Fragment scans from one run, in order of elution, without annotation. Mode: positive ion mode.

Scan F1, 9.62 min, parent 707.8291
87.0475 / 370
89.0650 / 558
99.0835 / 637
115.0792 / 520
117.0949 / 1000
133.0906 / 827
157.1252 / 537
175.1363 / 765
177.1141 / 391
233.1767 / 418
389.2514 / 409
403.2515 / 288
417.2632 / 340
449.2716 / 389
521.3325 / 274
526.3359 / 311
535.3476 / 308
579.3721 / 284
637.4170 / 354
653.4308 / 539
653.7692 / 274
667.4258 / 327
704.7861 / 577
705.1213 / 629
705.4745 / 357

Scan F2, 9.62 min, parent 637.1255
117.0955 / 1000
133.0896 / 376
175.1373 / 449
177.1156 / 322
233.1789 / 327
313.1998 / 317
319.1770 / 327
331.2119 / 348
374.2325 / 317
377.2180 / 481
380.2521 / 496
389.2534 / 713
403.2502 / 396
432.2714 / 421
432.7726 / 342
435.2576 / 314
438.2875 / 387
447.2946 / 759
461.2918 / 464
461.7974 / 327
490.3149 / 490
490.8137 / 351
505.3374 / 431
519.3364 / 370
634.0820 / 717
634.4158 / 699
634.7504 / 607
635.4099 / 412

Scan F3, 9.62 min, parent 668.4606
87.0486 / 417
99.0858 / 483
108.0912 / 227
115.0794 / 386
117.0947 / 805
132.1060 / 431
157.1079 / 234
157.1272 / 308
175.1347 / 671
177.1167 / 220
233.1774 / 237
313.2050 / 253
371.2427 / 220
389.2534 / 627
409.2603 / 242
418.2571 / 294
447.2939 / 620
476.3000 / 309
505.3288 / 801
506.3312 / 233
563.3729 / 574
615.0823 / 229
621.4109 / 486
644.0981 / 678
644.4299 / 1000
644.7797 / 291
645.0953 / 251
664.9352 / 301

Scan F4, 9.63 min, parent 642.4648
87.0484 / 52
108.0902 / 58
117.0954 / 149
133.0894 / 60
157.1251 / 90
175.1355 / 142
233.1774 / 68
331.2101 / 61
374.2282 / 50
389.2509 / 142
432.2774 / 58
447.2940 / 149
461.2893 / 65
505.3364 / 151
563.3782 / 121
621.4211 / 126
638.7546 / 168
638.9143 / 59
639.0889 / 985
639.1655 / 111
639.4244 / 1000
639.6718 / 73
639.7584 / 374
639.9150 / 51
640.0942 / 200
640.4416 / 314
640.9490 / 143

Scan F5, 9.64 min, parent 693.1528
87.0489 / 363
89.0637 / 266
99.0852 / 503
115.0788 / 411
117.0951 / 1000
133.0895 / 602
157.1272 / 640
175.1369 / 598
177.1163 / 256
233.1791 / 286
381.2437 / 261
391.2318 / 310
405.2477 / 281
419.2667 / 237
435.2588 / 258
447.2929 / 258
449.2773 / 290
507.3191 / 261
551.3415 / 237
563.3738 / 308
623.3997 / 238
638.7558 / 242
690.1055 / 419
690.4465 / 497
690.7844 / 364
690.9727 / 292
691.4343 / 413
691.4779 / 429

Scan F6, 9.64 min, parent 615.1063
87.0491 / 646
89.0651 / 281
99.0855 / 454
108.0900 / 812
115.0797 / 493
117.0951 / 1000
133.0903 / 527
137.1107 / 238
157.1257 / 643
175.1361 / 820
233.1784 / 493
275.1499 / 324
331.2096 / 331
333.1921 / 261
371.2418 / 259
387.2351 / 259
389.2538 / 865
391.2275 / 418
417.2715 / 294
429.2849 / 260
447.2955 / 908
449.2718 / 508
463.2898 / 256
505.3329 / 786
507.3146 / 379
563.3798 / 533
565.3578 / 252
579.3734 / 239

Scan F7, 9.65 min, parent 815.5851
87.0483 / 262
99.0849 / 366
108.0902 / 262
115.0791 / 357
117.0954 / 1000
157.1254 / 691
175.1358 / 905
186.1285 / 446
233.1771 / 539
313.2029 / 275
389.2528 / 627
447.2947 / 806
448.2961 / 237
505.3358 / 749
506.3420 / 236
563.3766 / 644
564.3868 / 319
621.4210 / 679
679.4584 / 504
680.4675 / 347
737.5023 / 523
764.5246 / 325
795.5438 / 351
812.8959 / 452
813.2221 / 473
813.5605 / 560

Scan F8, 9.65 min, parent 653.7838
81.0366 / 239
87.0482 / 235
89.0647 / 210
99.0853 / 306
115.0797 / 356
117.0951 / 978
133.0891 / 308
157.1261 / 213
175.1362 / 575
186.1276 / 278
233.1788 / 337
313.2000 / 335
363.1975 / 264
371.2438 / 266
380.2518 / 302
389.2529 / 707
409.7689 / 243
417.2570 / 219
438.2931 / 297
447.2944 / 646
505.3366 / 483
563.3734 / 332
629.4233 / 1000
629.7552 / 842
630.0880 / 355
634.0949 / 275
634.4260 / 233
650.4213 / 224

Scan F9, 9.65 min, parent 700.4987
87.0491 / 215
89.0640 / 191
99.0852 / 232
115.0799 / 289
117.0952 / 489
133.0896 / 204
157.1266 / 223
175.1359 / 378
177.1141 / 167
389.2516 / 298
393.2132 / 234
447.2929 / 240
498.3156 / 158
505.3355 / 272
563.3745 / 171
621.4235 / 173
644.0966 / 307
644.4301 / 387
644.7625 / 216
678.1200 / 260
678.4442 / 215
697.4534 / 1000
697.7057 / 207
697.7902 / 743
697.9479 / 186
698.1245 / 502
698.4599 / 494
698.7908 / 283

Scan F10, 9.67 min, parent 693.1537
87.0489 / 415
89.0648 / 367
99.0852 / 577
108.0906 / 279
115.0793 / 421
117.0951 / 1000
133.0899 / 505
157.1261 / 398
175.1360 / 643
177.1174 / 430
233.1788 / 346
389.2541 / 270
391.2282 / 272
393.2119 / 373
419.2602 / 266
433.2825 / 258
447.2904 / 352
453.2859 / 282
505.3361 / 341
563.3754 / 309
667.4211 / 265
690.4706 / 379
691.4160 / 346
691.4785 / 849

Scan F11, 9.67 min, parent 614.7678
87.0482 / 290
99.0856 / 448
108.0912 / 794
115.0806 / 451
117.0953 / 1000
133.0914 / 366
157.1269 / 431
175.1372 / 898
186.1272 / 277
233.1787 / 554
331.2133 / 327
333.1921 / 252
371.2390 / 262
388.2469 / 262
389.2519 / 741
391.2324 / 518
405.2450 / 275
429.2830 / 252
447.2939 / 641
448.2971 / 269
449.2841 / 324
505.3364 / 666
507.3136 / 305
563.3758 / 575

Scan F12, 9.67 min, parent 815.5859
99.0850 / 369
115.0796 / 334
117.0944 / 887
157.1087 / 306
157.1246 / 371
175.1370 / 643
186.1272 / 461
233.1777 / 439
331.2128 / 289
389.2540 / 676
447.2941 / 989
505.3347 / 1000
563.3790 / 985
621.4182 / 764
679.4629 / 724
737.5034 / 483
764.5316 / 363
795.5491 / 407
812.8943 / 482
813.2295 / 502
813.5611 / 472

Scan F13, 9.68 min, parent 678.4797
87.0485 / 223
89.0641 / 139
108.0902 / 254
115.0793 / 339
117.0954 / 474
133.0900 / 178
157.1242 / 235
175.1364 / 355
233.1769 / 187
361.2248 / 136
389.2513 / 152
391.2276 / 166
405.2495 / 214
419.2635 / 166
447.2973 / 200
463.2832 / 136
493.2994 / 138
563.3781 / 153
579.3735 / 177
674.7824 / 134
674.9572 / 134
675.4391 / 1000
675.6898 / 974
675.7692 / 193
675.9425 / 960
676.1011 / 253
676.1915 / 612
676.4454 / 376

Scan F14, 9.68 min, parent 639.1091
87.0485 / 165
99.0860 / 227
115.0802 / 266
117.0966 / 679
133.0898 / 196
157.1102 / 157
175.1370 / 440
233.1799 / 192
313.1984 / 171
331.2138 / 232
380.2452 / 308
389.2506 / 396
429.2847 / 199
432.2750 / 323
438.2907 / 178
447.2960 / 535
461.2945 / 221
467.3127 / 162
490.3092 / 201
505.3340 / 378
563.3737 / 256
614.7481 / 401
615.0825 / 503
615.4177 / 296
621.4165 / 243
636.9229 / 192
637.1954 / 245
637.4315 / 1000

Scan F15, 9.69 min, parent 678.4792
87.0478 / 296
89.0637 / 213
99.0847 / 482
108.0895 / 250
115.0791 / 300
117.0951 / 966
133.0881 / 566
157.1275 / 392
175.1366 / 583
177.1170 / 216
233.1777 / 265
349.1867 / 237
389.2524 / 243
419.2642 / 246
424.2740 / 214
446.2878 / 233
447.2969 / 279
463.2916 / 267
479.2863 / 244
505.3322 / 326
563.3786 / 250
651.4402 / 248
675.4399 / 1000
675.6908 / 903
675.7743 / 256
675.9404 / 977
676.1909 / 546
676.4405 / 468

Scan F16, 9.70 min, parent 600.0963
87.0485 / 395
99.0847 / 286
108.0906 / 811
115.0799 / 485
117.0943 / 1000
133.0890 / 205
137.1121 / 409
157.1260 / 738
166.1306 / 246
175.1362 / 723
233.1779 / 433
255.1583 / 262
313.2023 / 345
347.2064 / 586
389.2522 / 756
405.2451 / 723
419.2654 / 302
429.2827 / 302
447.2956 / 894
448.2968 / 228
463.2879 / 548
482.3191 / 196
487.3257 / 252
505.3349 / 612
521.3259 / 305
563.3763 / 518
579.3741 / 333
593.3862 / 223

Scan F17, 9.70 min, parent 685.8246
99.0843 / 273
115.0806 / 315
117.0947 / 1000
133.0903 / 398
157.1250 / 323
175.1364 / 602
177.1174 / 248
233.1786 / 261
313.2000 / 243
349.1863 / 425
389.2478 / 505
418.2565 / 324
438.2877 / 232
447.2885 / 476
476.2973 / 303
505.3277 / 412
534.3429 / 257
563.3787 / 262
621.4135 / 250
663.4478 / 371
663.7767 / 309
679.4591 / 330
682.4344 / 242
682.7791 / 719
683.1138 / 839
683.4471 / 762
683.7854 / 479
684.1124 / 225

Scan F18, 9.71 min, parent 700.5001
117.0952 / 716
133.0896 / 281
175.1359 / 438
233.1788 / 266
380.2483 / 236
382.2274 / 238
389.2531 / 454
393.2112 / 317
409.2696 / 229
411.2509 / 291
440.2699 / 335
447.2932 / 466
469.2878 / 319
498.3103 / 435
505.3341 / 486
556.3518 / 290
563.3730 / 290
621.4179 / 335
678.1207 / 1000
678.4519 / 948
678.7878 / 613
679.4567 / 297
683.4202 / 264
697.4520 / 544
697.7895 / 463
698.1227 / 539
698.4561 / 469
698.7888 / 261

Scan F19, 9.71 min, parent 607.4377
87.0491 / 293
99.0858 / 345
117.0954 / 1000
133.0907 / 395
175.1369 / 516
233.1798 / 347
313.2018 / 415
331.2101 / 343
347.2062 / 375
351.2276 / 313
380.2473 / 373
388.2462 / 565
389.2522 / 749
405.2478 / 445
409.2675 / 452
417.2676 / 430
429.2837 / 329
446.2882 / 456
446.7910 / 323
447.2943 / 992
463.2912 / 290
467.3156 / 371
475.3134 / 393
505.3374 / 492
563.3721 / 317
605.0669 / 355
605.4030 / 631
605.8955 / 678

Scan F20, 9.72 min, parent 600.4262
87.0489 / 383
99.0842 / 199
108.0895 / 402
115.0792 / 259
117.0953 / 1000
157.1275 / 412
166.1312 / 256
175.1354 / 626
205.1471 / 217
233.1808 / 239
313.2035 / 249
331.2099 / 303
347.2030 / 200
361.2214 / 230
371.2401 / 194
389.2525 / 500
405.2487 / 401
419.2570 / 279
429.2833 / 244
447.2918 / 775
448.2983 / 219
463.2939 / 316
505.3329 / 595
535.3457 / 189
563.3749 / 470
579.3677 / 204

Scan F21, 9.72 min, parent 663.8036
87.0485 / 338
89.0645 / 251
99.0841 / 252
108.0900 / 466
115.0786 / 459
117.0954 / 1000
133.0893 / 354
157.1255 / 444
175.1367 / 398
177.1163 / 268
233.1784 / 383
305.1584 / 235
313.1986 / 245
347.2052 / 242
389.2556 / 300
391.2321 / 324
405.2462 / 214
419.2644 / 282
447.2936 / 357
505.3370 / 324
537.3270 / 231
563.3747 / 291
621.4208 / 256
623.3965 / 218
651.4250 / 225
653.4111 / 251
661.4379 / 259

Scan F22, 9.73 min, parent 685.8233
99.0851 / 371
117.0954 / 989
133.0900 / 629
157.1259 / 476
175.1371 / 686
177.1154 / 353
233.1781 / 476
313.2027 / 416
331.2016 / 450
349.1860 / 568
389.2471 / 845
409.2691 / 418
418.2563 / 477
418.7552 / 370
447.2886 / 1000
476.2972 / 665
505.3263 / 902
534.3429 / 624
563.3719 / 600
621.4140 / 624
663.4462 / 858
663.7786 / 738
664.1154 / 465
679.4512 / 630
682.7768 / 781
683.1144 / 703
683.4481 / 849
683.7846 / 508

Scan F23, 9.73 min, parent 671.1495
87.0488 / 333
99.0835 / 364
115.0794 / 553
117.0950 / 958
133.0904 / 518
157.1265 / 302
175.1380 / 500
186.1275 / 277
233.1760 / 251
363.2014 / 338
367.2254 / 258
389.2529 / 646
396.2428 / 282
409.2677 / 320
425.2645 / 315
432.2739 / 278
433.2790 / 254
447.2953 / 546
454.2846 / 408
454.7839 / 249
505.3385 / 368
541.3529 / 268
653.4066 / 254
668.0980 / 709
668.4378 / 1000
668.7732 / 796
669.1093 / 566
669.4612 / 557

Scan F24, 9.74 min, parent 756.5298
99.0851 / 422
115.0802 / 559
117.0955 / 1000
133.0901 / 427
157.1254 / 479
175.1365 / 742
186.1266 / 398
233.1765 / 385
380.2490 / 426
389.2519 / 349
409.2693 / 527
409.7700 / 360
438.2894 / 736
438.7947 / 478
447.2938 / 568
467.3093 / 893
467.8068 / 357
496.3306 / 879
496.8329 / 352
505.3363 / 360
525.3497 / 438
525.8527 / 344
554.3735 / 387
737.4999 / 334
753.4915 / 321
754.5065 / 453
754.7546 / 395
755.0068 / 403

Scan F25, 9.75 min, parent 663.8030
87.0486 / 506
89.0641 / 356
99.0854 / 690
108.0905 / 482
115.0786 / 426
117.0957 / 1000
133.0898 / 465
157.1081 / 312
157.1266 / 424
175.1363 / 805
233.1789 / 435
305.1611 / 277
313.2027 / 317
363.2029 / 344
389.2543 / 519
421.2431 / 377
429.2886 / 267
433.2760 / 284
447.2943 / 773
479.2842 / 306
505.3379 / 472
537.3248 / 268
563.3777 / 444
595.3657 / 413
609.3828 / 299
621.4178 / 369
653.4097 / 252

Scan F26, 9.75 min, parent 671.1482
87.0486 / 434
99.0855 / 529
117.0953 / 972
133.0909 / 626
157.1250 / 513
175.1363 / 880
233.1788 / 493
313.2045 / 511
363.2015 / 585
367.2220 / 500
389.2533 / 1000
396.2433 / 887
409.2697 / 487
421.2419 / 552
425.2633 / 618
447.2956 / 918
454.2828 / 590
483.3089 / 650
505.3350 / 742
512.3254 / 555
541.3481 / 537
563.3759 / 480
621.4153 / 533
668.1045 / 639
668.4355 / 750
668.7714 / 822
669.1078 / 475
669.4645 / 493

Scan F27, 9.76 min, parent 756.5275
87.0483 / 333
99.0847 / 315
117.0956 / 1000
157.1255 / 396
175.1364 / 559
186.1276 / 296
233.1780 / 462
380.2468 / 452
389.2534 / 518
409.2707 / 630
409.7737 / 328
438.2902 / 811
438.7941 / 512
447.2943 / 589
467.3112 / 781
467.8139 / 424
496.3326 / 593
496.8310 / 423
505.3339 / 392
525.3545 / 491
554.3741 / 352
554.8718 / 315
563.3735 / 301
583.3988 / 396
621.4179 / 339
679.4628 / 320
754.5036 / 296
754.7559 / 317

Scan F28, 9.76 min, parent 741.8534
87.0485 / 343
89.0639 / 199
99.0853 / 507
108.0912 / 251
115.0800 / 389
117.0948 / 1000
133.0904 / 355
157.1260 / 324
175.1368 / 728
233.1738 / 223
349.1859 / 193
381.2395 / 221
391.2336 / 192
446.2848 / 186
535.3442 / 202
687.4525 / 332
687.7877 / 256
688.1212 / 245
693.1198 / 186
695.4594 / 293
726.8176 / 205
738.4911 / 199
738.8116 / 201
739.1448 / 316
739.4788 / 334

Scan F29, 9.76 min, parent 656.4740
115.0796 / 220
117.0949 / 285
133.0899 / 145
157.1270 / 138
175.1362 / 181
186.1262 / 101
233.1779 / 96
389.2526 / 255
403.2505 / 138
409.2699 / 98
432.2717 / 159
433.2779 / 99
435.2574 / 134
439.2800 / 119
447.2935 / 209
461.2970 / 149
490.3112 / 138
505.3361 / 122
519.3342 / 113
563.3769 / 100
653.4263 / 1000
653.6765 / 640
653.7654 / 359
653.9254 / 501
654.0984 / 312
654.1804 / 258
654.4329 / 341
654.7653 / 122

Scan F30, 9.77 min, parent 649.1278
87.0494 / 601
89.0645 / 312
99.0853 / 626
108.0903 / 632
115.0793 / 535
117.0955 / 1000
133.0897 / 393
137.1109 / 299
157.1262 / 542
166.1327 / 241
175.1361 / 780
233.1761 / 345
361.2207 / 257
371.2447 / 349
377.2169 / 280
389.2511 / 586
419.2618 / 299
429.2846 / 246
435.2579 / 310
447.2970 / 637
491.3211 / 248
493.2982 / 362
505.3351 / 677
551.3432 / 297
563.3759 / 326
609.3856 / 338
621.4187 / 367
647.4548 / 397

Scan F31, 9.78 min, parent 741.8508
87.0492 / 442
99.0856 / 526
108.0907 / 250
115.0795 / 430
117.0955 / 1000
133.0895 / 658
157.1259 / 474
175.1377 / 714
177.1164 / 316
233.1774 / 329
389.2384 / 242
419.2607 / 250
475.3058 / 323
477.3056 / 277
490.3168 / 282
505.3335 / 288
593.3901 / 308
687.4565 / 431
687.7861 / 463
688.1237 / 268
692.7980 / 352
693.1379 / 297
726.8213 / 337
727.1551 / 277
738.8144 / 259
739.4863 / 484

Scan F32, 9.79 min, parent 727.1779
87.0491 / 367
99.0842 / 390
115.0797 / 359
117.0963 / 1000
133.0901 / 506
157.1268 / 417
175.1365 / 522
177.1175 / 321
233.1774 / 339
410.2626 / 288
463.2901 / 240
490.3106 / 231
537.3307 / 244
667.4258 / 272
672.7734 / 325
673.1132 / 329
673.4434 / 230
678.7935 / 317
695.4608 / 241
707.4702 / 388
711.4603 / 247
723.4734 / 411
723.7269 / 266
724.1392 / 434
724.4788 / 475
724.8119 / 333
725.4722 / 418

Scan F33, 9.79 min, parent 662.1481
99.0843 / 150
108.0904 / 118
115.0800 / 222
117.0958 / 360
133.0902 / 188
157.1236 / 142
175.1359 / 280
186.1268 / 121
233.1775 / 182
313.2015 / 126
377.2171 / 118
389.2515 / 315
403.2492 / 134
432.2750 / 159
438.2851 / 119
447.2928 / 357
461.2928 / 188
490.3119 / 141
493.2979 / 123
505.3398 / 232
519.3345 / 151
563.3758 / 256
621.4198 / 179
658.4331 / 309
658.7704 / 1000
659.1064 / 728
659.4403 / 383
659.7735 / 132

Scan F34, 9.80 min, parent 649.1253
81.0364 / 272
87.0480 / 389
89.0647 / 323
99.0854 / 441
108.0902 / 487
115.0798 / 276
117.0957 / 1000
133.0900 / 356
157.1277 / 369
175.1369 / 436
233.1775 / 534
331.2101 / 310
377.2184 / 284
389.2532 / 623
391.2316 / 444
433.2793 / 386
435.2578 / 362
439.2803 / 250
447.2933 / 754
449.2750 / 251
468.3035 / 258
493.2965 / 382
505.3340 / 665
551.3409 / 418
563.3737 / 654
621.4204 / 399
623.3967 / 291
647.4432 / 324

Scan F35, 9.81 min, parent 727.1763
87.0494 / 602
89.0640 / 490
99.0857 / 678
115.0801 / 512
117.0956 / 1000
133.0897 / 626
157.1264 / 809
175.1371 / 691
177.1161 / 780
233.1788 / 486
388.2439 / 387
395.2596 / 386
403.2511 / 426
432.2713 / 445
447.2911 / 459
461.2881 / 466
490.3105 / 427
535.3433 / 371
563.3675 / 375
593.3846 / 406
623.3955 / 494
637.4133 / 429
672.7767 / 422
673.1081 / 592
723.4877 / 489
724.1378 / 420
724.4775 / 530
724.8020 / 483

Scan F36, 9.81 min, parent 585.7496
108.0903 / 529
117.0945 / 644
157.1262 / 493
175.1357 / 667
313.1990 / 343
331.2133 / 680
371.2415 / 317
373.2363 / 340
389.2566 / 915
393.2625 / 314
431.2814 / 350
445.2781 / 327
447.2916 / 850
491.3190 / 392
505.3318 / 925
583.3992 / 376
583.8865 / 1000
584.1366 / 856

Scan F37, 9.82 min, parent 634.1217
81.0356 / 85
87.0492 / 178
89.0637 / 92
99.0849 / 142
108.0906 / 152
115.0798 / 151
117.0952 / 266
133.0895 / 99
137.1112 / 129
157.1255 / 159
175.1377 / 251
233.1788 / 131
333.1909 / 119
389.2542 / 197
391.2315 / 127
405.2440 / 99
447.2921 / 284
448.2999 / 87
463.2870 / 92
505.3377 / 135
563.3802 / 98
621.4232 / 119
623.4001 / 94
631.4128 / 673
631.6658 / 1000
631.9156 / 686
632.1658 / 421
632.4174 / 240

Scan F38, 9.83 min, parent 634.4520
87.0492 / 275
99.0853 / 122
108.0900 / 286
115.0804 / 182
117.0951 / 341
137.1118 / 155
157.1264 / 302
175.1374 / 252
186.1273 / 134
233.1791 / 206
313.2007 / 113
331.2173 / 114
333.1914 / 158
389.2538 / 284
391.2308 / 192
433.2784 / 128
447.2940 / 340
449.2757 / 265
505.3400 / 262
507.3142 / 154
563.3840 / 217
565.3556 / 128
621.4221 / 218
631.4146 / 771
631.6652 / 1000
631.9178 / 744
632.1649 / 398
632.4209 / 168

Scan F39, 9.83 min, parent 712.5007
87.0502 / 489
99.0842 / 812
115.0798 / 535
117.0954 / 1000
132.1056 / 378
133.0889 / 509
151.0905 / 344
157.1250 / 485
175.1367 / 655
177.1159 / 358
389.2523 / 389
391.2327 / 385
424.2709 / 517
449.2760 / 416
463.2927 / 366
477.3022 / 369
482.3162 / 399
579.3753 / 374
651.4293 / 409
658.4382 / 411
663.4525 / 424
681.4394 / 375
695.4624 / 356
709.4680 / 834
709.7999 / 491
710.1411 / 457
710.4847 / 475

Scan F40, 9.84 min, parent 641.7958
115.0799 / 397
117.0956 / 1000
157.1258 / 537
175.1376 / 729
177.1176 / 488
233.1783 / 381
313.2020 / 418
333.1915 / 416
371.2436 / 454
380.2491 / 570
381.2369 / 466
389.2513 / 977
409.2701 / 576
410.2601 / 728
438.2886 / 468
439.2805 / 638
439.7830 / 394
447.2946 / 982
449.2762 / 705
468.3035 / 717
468.8048 / 383
497.3222 / 630
505.3355 / 667
526.3431 / 466
638.7546 / 387
639.0887 / 437
639.4215 / 475
639.7614 / 518

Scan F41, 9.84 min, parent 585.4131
87.0465 / 425
99.0872 / 358
117.0975 / 637
186.1287 / 483
299.1420 / 1000
331.2104 / 550
389.2507 / 642
402.2603 / 404
431.2796 / 479
447.2950 / 879
460.3102 / 621
491.3179 / 496
505.3293 / 400
582.3928 / 592
583.3983 / 421
583.8859 / 917

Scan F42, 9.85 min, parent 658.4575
117.0955 / 1000
133.0900 / 409
151.0885 / 346
157.1089 / 364
157.1257 / 383
175.1362 / 558
313.2005 / 391
331.2128 / 386
351.2278 / 413
374.2312 / 398
377.2192 / 384
380.2502 / 443
389.2531 / 847
403.2532 / 580
409.2698 / 527
432.2725 / 676
432.7772 / 365
435.2578 / 390
447.2920 / 882
461.2956 / 702
490.3162 / 577
505.3362 / 747
519.3347 / 434
563.3756 / 712
621.4180 / 455
634.0973 / 732
634.4282 / 620
634.7667 / 427

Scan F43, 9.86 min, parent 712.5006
87.0488 / 324
99.0860 / 319
108.0901 / 339
115.0787 / 402
117.0951 / 1000
133.0897 / 559
151.0896 / 317
157.1261 / 469
175.1371 / 737
177.1157 / 269
233.1780 / 323
389.2509 / 289
419.2668 / 278
424.2751 / 260
447.2925 / 402
453.2946 / 266
461.2994 / 279
463.2942 / 249
475.3012 / 264
505.3272 / 394
658.4298 / 317
679.4541 / 287
683.4171 / 255
695.4564 / 300
697.7954 / 244
709.4708 / 487
710.1487 / 374
710.4702 / 281

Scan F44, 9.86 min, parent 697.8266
87.0490 / 213
99.0842 / 178
108.0901 / 154
115.0789 / 216
117.0950 / 444
133.0900 / 255
157.1257 / 235
175.1373 / 218
177.1152 / 162
233.1758 / 134
347.2056 / 151
361.2208 / 139
419.2649 / 187
424.2743 / 127
446.2879 / 130
463.2909 / 187
505.3354 / 193
593.3848 / 132
678.1181 / 144
678.4502 / 163
679.4467 / 152
694.7824 / 171
695.1262 / 167
695.2308 / 213
695.4606 / 509
695.7302 / 307
695.9691 / 546
696.2191 / 1000

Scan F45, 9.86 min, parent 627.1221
115.0795 / 294
117.0956 / 1000
133.0898 / 348
157.1264 / 337
175.1366 / 720
186.1285 / 351
313.2021 / 348
331.2118 / 351
351.2281 / 294
371.2425 / 309
380.2501 / 279
388.2459 / 465
389.2526 / 776
405.2491 / 428
409.2689 / 492
417.2678 / 450
438.2893 / 396
446.2873 / 698
447.2952 / 782
463.2879 / 362
467.3112 / 433
475.3072 / 533
475.8108 / 396
505.3340 / 572
562.3710 / 312
563.3805 / 351
624.0757 / 323
625.0845 / 371

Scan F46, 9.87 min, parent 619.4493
87.0491 / 454
99.0853 / 466
108.0899 / 782
115.0798 / 343
117.0955 / 1000
133.0906 / 230
137.1094 / 327
157.1259 / 516
175.1365 / 774
233.1781 / 370
313.2008 / 213
347.2054 / 302
389.2537 / 492
405.2462 / 528
429.2835 / 315
447.2952 / 676
463.2916 / 311
475.9946 / 229
477.3080 / 237
477.9889 / 390
505.3401 / 428
521.3355 / 229
540.0079 / 821
558.0172 / 353
563.3764 / 493
579.3711 / 224
616.4026 / 290
616.6501 / 273

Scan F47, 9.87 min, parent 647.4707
117.0947 / 116
157.1274 / 63
175.1375 / 71
177.1176 / 54
389.2528 / 126
391.2352 / 67
409.2740 / 75
410.2607 / 70
447.2955 / 191
448.2997 / 55
467.3141 / 74
468.3033 / 68
497.3256 / 54
505.3376 / 174
506.3438 / 56
563.3804 / 117
621.4177 / 98
623.4047 / 62
643.7602 / 350
644.0938 / 1000
644.4318 / 705
644.7656 / 294
645.0967 / 112
645.4304 / 55

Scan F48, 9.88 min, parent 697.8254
81.0352 / 240
87.0498 / 386
89.0652 / 380
99.0861 / 333
108.0908 / 275
115.0797 / 223
117.0948 / 855
133.0894 / 372
157.1258 / 443
175.1372 / 580
177.1178 / 238
233.1795 / 238
349.1859 / 213
389.2527 / 263
391.2299 / 214
417.2616 / 204
419.2600 / 269
424.2645 / 215
447.2922 / 273
468.3022 / 220
505.3349 / 218
579.3758 / 205
651.4352 / 288
694.7815 / 292
695.4659 / 590
695.7292 / 331
695.9704 / 774
696.2227 / 1000

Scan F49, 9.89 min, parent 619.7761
87.0487 / 570
99.0851 / 317
108.0904 / 631
115.0793 / 558
117.0946 / 840
137.1131 / 275
157.1265 / 615
175.1372 / 815
186.1282 / 247
233.1780 / 403
313.2039 / 296
331.2107 / 242
347.2083 / 423
371.2444 / 355
389.2519 / 842
405.2481 / 401
447.2951 / 1000
448.2979 / 261
453.2941 / 264
463.2895 / 330
477.3077 / 241
477.9917 / 387
505.3361 / 742
521.3291 / 270
540.0078 / 794
558.0224 / 243
563.3777 / 634
616.6628 / 263

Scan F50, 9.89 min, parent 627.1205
108.0910 / 302
115.0801 / 305
117.0957 / 744
133.0896 / 402
175.1375 / 392
233.1778 / 326
331.2129 / 325
347.2079 / 317
359.2251 / 356
380.2456 / 441
388.2446 / 395
389.2541 / 955
405.2485 / 577
409.2697 / 715
417.2665 / 435
438.2903 / 398
446.2861 / 513
446.7891 / 370
447.2939 / 1000
463.2877 / 414
467.3098 / 401
475.3093 / 585
503.3229 / 348
504.3276 / 521
505.3361 / 697
563.3768 / 408
621.4216 / 460
625.0815 / 304

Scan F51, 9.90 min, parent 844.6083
117.0954 / 229
157.1261 / 238
175.1371 / 336
186.1272 / 227
389.2525 / 252
447.2955 / 375
505.3363 / 373
563.3763 / 362
621.4204 / 353
622.4236 / 158
679.4656 / 330
737.5046 / 324
790.1921 / 755
790.5305 / 637
790.8599 / 451
791.1910 / 232
791.5248 / 128
795.5476 / 252
841.5829 / 462
841.9174 / 537
842.2509 / 1000
842.5815 / 891
842.9139 / 636

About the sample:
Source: Mus musculus
Acquired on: impact
Sample: treatment: Trypanosoma cruzi infection (CL+Luc); material: feces; method: LC-MS C18 positive ESI, maXis Impact; latitude and longitude as deposited: 32.84 N, 117.26 W; extract: 50% methanol; health: Chagas disease (infected); infection phase: post; time: day 24 post-infection
Accession: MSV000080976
